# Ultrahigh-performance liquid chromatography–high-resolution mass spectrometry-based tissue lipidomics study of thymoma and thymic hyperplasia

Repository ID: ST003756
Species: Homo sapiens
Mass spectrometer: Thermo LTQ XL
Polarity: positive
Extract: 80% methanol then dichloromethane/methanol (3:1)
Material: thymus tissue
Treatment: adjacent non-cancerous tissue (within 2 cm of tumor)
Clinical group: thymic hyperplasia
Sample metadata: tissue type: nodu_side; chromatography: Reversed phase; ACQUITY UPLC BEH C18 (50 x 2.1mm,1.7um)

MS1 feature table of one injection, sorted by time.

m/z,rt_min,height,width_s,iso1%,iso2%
709.544,8.42,3.8e3,16,-,-
663.452,8.43,5.1e4,12,35,11
777.568,8.43,4.9e3,16,-,-
685.433,8.43,4.2e3,14,40,-
810.529,8.43,3.7e3,10,-,-
1052.706,8.43,3.7e3,14,82,-
754.535,8.45,1.4e4,14,45,-
773.536,8.45,4.8e3,19,-,-
734.525,8.45,4.7e3,12,63,-
582.508,8.47,2.4e4,16,33,9
837.617,8.47,1.7e4,15,23,-
906.604,8.47,1.7e4,15,50,16
764.571,8.47,1.3e4,14,-,-
708.537,8.47,1.0e4,16,-,-
658.538,8.47,9.3e3,15,48,-
780.550,8.47,4.0e3,7,-,-
708.490,8.49,9.3e3,15,50,-
807.613,8.49,6.0e3,16,48,-
708.552,8.49,5.5e3,11,-,-
708.464,8.49,5.4e3,8,-,-
610.539,8.50,6.3e4,22,32,6
478.291,8.50,3.4e4,13,15,-
686.569,8.50,1.4e4,17,48,14
102.129,8.50,4.5e3,18,-,-
775.551,8.50,3.7e3,13,-,-
683.488,8.52,4.5e3,14,-,-
139.122,8.54,2.6e4,17,-,-
758.568,8.56,6.5e4,16,-,-
773.611,8.56,3.7e3,15,-,-
151.096,8.57,5.3e3,52,-,-
551.296,8.57,4.0e3,18,-,-
684.554,8.59,7.3e3,13,49,-
518.455,8.59,3.9e3,7,-,-
184.180,8.61,1.4e4,17,-,-
712.585,8.61,1.3e4,12,48,-
719.604,8.61,6.9e3,12,45,-
103.122,8.63,5.2e3,62,-,-
294.981,8.63,3.7e3,50,-,-
115.122,8.65,6.6e4,88,5,-
111.091,8.65,5.4e4,54,-,-
702.565,8.65,5.0e3,16,-,-
325.219,8.65,3.9e3,15,-,-
231.116,8.70,4.4e3,120,-,-
538.500,8.70,3.7e3,11,-,-
726.543,8.73,2.3e4,27,-,-
520.507,8.73,1.6e4,9,50,-
778.572,8.73,4.9e3,13,-,-
610.528,8.73,4.0e3,11,-,-
752.556,8.75,2.6e4,12,47,11
735.630,8.75,1.0e4,11,-,-
593.560,8.75,4.6e3,19,-,-
734.861,8.77,6.1e3,9,-,-
734.323,8.77,4.7e3,8,118,-
735.542,8.78,2.7e4,17,-,-
734.457,8.78,1.2e4,10,55,-
734.687,8.78,1.1e4,11,37,-
738.579,8.78,1.1e4,19,-,-
734.451,8.78,9.8e3,7,76,-
734.377,8.78,8.0e3,11,163,-
732.558,8.78,7.8e3,12,-,-
734.408,8.78,7.5e3,9,98,-
734.334,8.78,6.3e3,8,-,-
822.540,8.78,6.1e3,18,-,-
429.142,8.78,5.0e3,7,-,-
735.450,8.78,4.6e3,8,-,-
734.245,8.78,3.7e3,7,-,-
734.310,8.78,3.7e3,9,-,-
734.627,8.80,2.5e4,15,-,-
734.519,8.80,2.3e4,14,47,-
734.651,8.80,1.5e4,13,41,-
734.480,8.80,1.3e4,16,-,-
734.741,8.80,6.2e3,14,-,-
734.428,8.80,6.0e3,12,87,-
734.345,8.80,4.7e3,9,112,-
183.770,8.80,4.4e3,10,-,-
734.902,8.80,4.1e3,10,-,-
617.963,8.80,3.7e3,9,-,-
756.549,8.82,2.9e4,11,35,-
850.535,8.82,1.8e4,12,-,-
196.808,8.82,1.5e4,9,-,-
890.528,8.82,5.8e3,8,-,-
275.277,8.82,5.0e3,4,-,-
736.886,8.82,4.1e3,10,-,-
798.597,8.83,1.2e4,13,44,-
801.565,8.83,9.9e3,9,-,-
183.895,8.83,6.8e3,14,-,-
731.538,8.83,6.2e3,5,-,-
753.583,8.83,4.6e3,11,-,-
734.885,8.83,4.4e3,12,-,-
734.846,8.83,3.9e3,10,-,-
183.645,8.85,1.4e4,17,-,-
735.456,8.85,6.5e3,8,-,-
735.433,8.85,5.1e3,10,-,-
732.579,8.85,5.0e3,10,-,-
734.643,8.86,2.5e4,13,43,-
734.490,8.86,1.5e4,11,67,-
734.673,8.86,1.4e4,15,-,-
727.546,8.86,1.0e4,28,-,-
851.537,8.86,8.4e3,15,-,-
734.800,8.86,6.1e3,11,-,-
734.823,8.86,5.1e3,9,-,-
728.582,8.86,4.7e3,11,-,-
770.555,8.86,4.6e3,10,-,-
984.512,8.86,3.9e3,11,-,-
734.526,8.88,2.0e4,14,-,-
734.466,8.88,1.2e4,15,57,-
802.570,8.88,4.1e3,10,-,-
196.727,8.88,4.0e3,6,-,-
735.613,8.89,1.8e4,15,18,-
731.577,8.89,1.1e4,16,-,-
736.596,8.89,9.3e3,17,-,-
186.854,8.89,7.7e3,11,-,-
731.647,8.89,7.2e3,13,-,-
759.068,8.89,6.3e3,7,-,-
776.539,8.89,5.8e3,19,-,-
736.542,8.89,4.8e3,5,-,-
701.553,8.89,4.2e3,13,-,-
186.983,8.89,3.9e3,7,-,-
730.539,8.91,1.8e4,10,42,-
761.413,8.91,8.1e3,15,-,-
735.483,8.91,6.7e3,15,-,-
760.345,8.91,5.7e3,5,-,-
617.975,8.91,5.3e3,7,-,-
734.411,8.91,5.3e3,7,-,-
761.259,8.91,5.2e3,8,-,-
731.560,8.91,4.7e3,7,-,-
916.543,8.91,4.6e3,11,-,-
768.549,8.93,3.7e4,13,37,-
760.485,8.93,3.6e4,9,46,17
760.681,8.93,3.4e4,16,58,15
760.410,8.93,1.2e4,16,138,-
760.368,8.93,1.0e4,10,75,-
760.267,8.93,5.7e3,10,-,-
1163.349,8.93,4.9e3,7,-,-
761.149,8.93,4.5e3,9,-,-
190.650,8.93,4.4e3,15,-,-
782.564,8.94,5.1e4,18,41,-
760.497,8.94,3.3e4,15,57,19
760.444,8.94,1.6e4,14,51,-
761.665,8.94,1.4e4,8,-,-
760.797,8.94,1.2e4,7,59,-
700.549,8.94,1.1e4,10,-,-
761.203,8.94,7.6e3,8,-,-
761.184,8.94,7.3e3,8,-,-
760.957,8.94,7.3e3,20,-,-
761.005,8.94,7.2e3,11,-,-
760.990,8.94,6.0e3,7,-,-
1161.855,8.94,5.9e3,8,-,-
761.173,8.94,5.3e3,5,-,-
761.891,8.94,5.3e3,15,-,-
1149.357,8.94,4.0e3,8,-,-
760.692,8.96,4.1e4,13,47,13
760.471,8.96,2.9e4,12,52,-
763.609,8.96,2.1e4,8,-,-
760.884,8.96,1.1e4,10,68,-
760.335,8.96,8.4e3,8,133,-
761.163,8.96,7.6e3,8,-,-
965.579,8.96,7.2e3,19,-,-
760.973,8.96,6.9e3,9,-,-
760.164,8.96,6.8e3,17,-,-
760.296,8.96,6.8e3,16,-,-
198.683,8.96,6.1e3,13,-,-
849.559,8.96,5.1e3,20,-,-
890.652,8.96,4.9e3,18,-,-
763.334,8.96,4.8e3,11,-,-
917.547,8.96,4.5e3,7,-,-
964.523,8.96,4.2e3,11,-,-
190.399,8.97,1.3e4,19,28,-
198.688,8.97,9.6e3,20,-,-
760.980,8.97,6.5e3,12,-,-
761.130,8.97,6.2e3,7,187,-
810.510,8.97,5.8e3,6,-,-
761.075,8.97,5.5e3,7,162,-
799.541,8.97,4.5e3,12,-,-
315.293,8.97,4.4e3,11,-,-
810.628,8.99,3.4e4,15,-,-
190.148,8.99,2.9e4,19,-,-
810.551,8.99,1.4e4,7,38,-
273.493,8.99,1.4e4,12,-,-
811.646,8.99,1.2e4,5,-,-
198.690,8.99,1.2e4,21,-,-
877.553,8.99,1.2e4,20,-,-
810.655,8.99,1.2e4,9,55,-
734.527,8.99,1.2e4,5,-,-
190.274,8.99,1.1e4,13,-,-
760.948,8.99,1.1e4,8,81,-
771.572,8.99,1.0e4,11,91,-
756.558,8.99,9.4e3,7,-,-
760.912,8.99,9.3e3,13,76,-
760.848,8.99,9.3e3,16,88,-
760.234,8.99,8.6e3,11,65,-
760.219,8.99,8.4e3,13,57,-
794.755,8.99,8.2e3,24,-,-
429.147,8.99,8.2e3,17,-,-
760.964,8.99,7.7e3,13,150,-
763.026,8.99,7.7e3,13,-,-
761.193,8.99,7.7e3,8,-,-
761.732,8.99,6.8e3,13,-,-
168.909,8.99,6.8e3,11,-,-
760.204,8.99,6.1e3,9,-,-
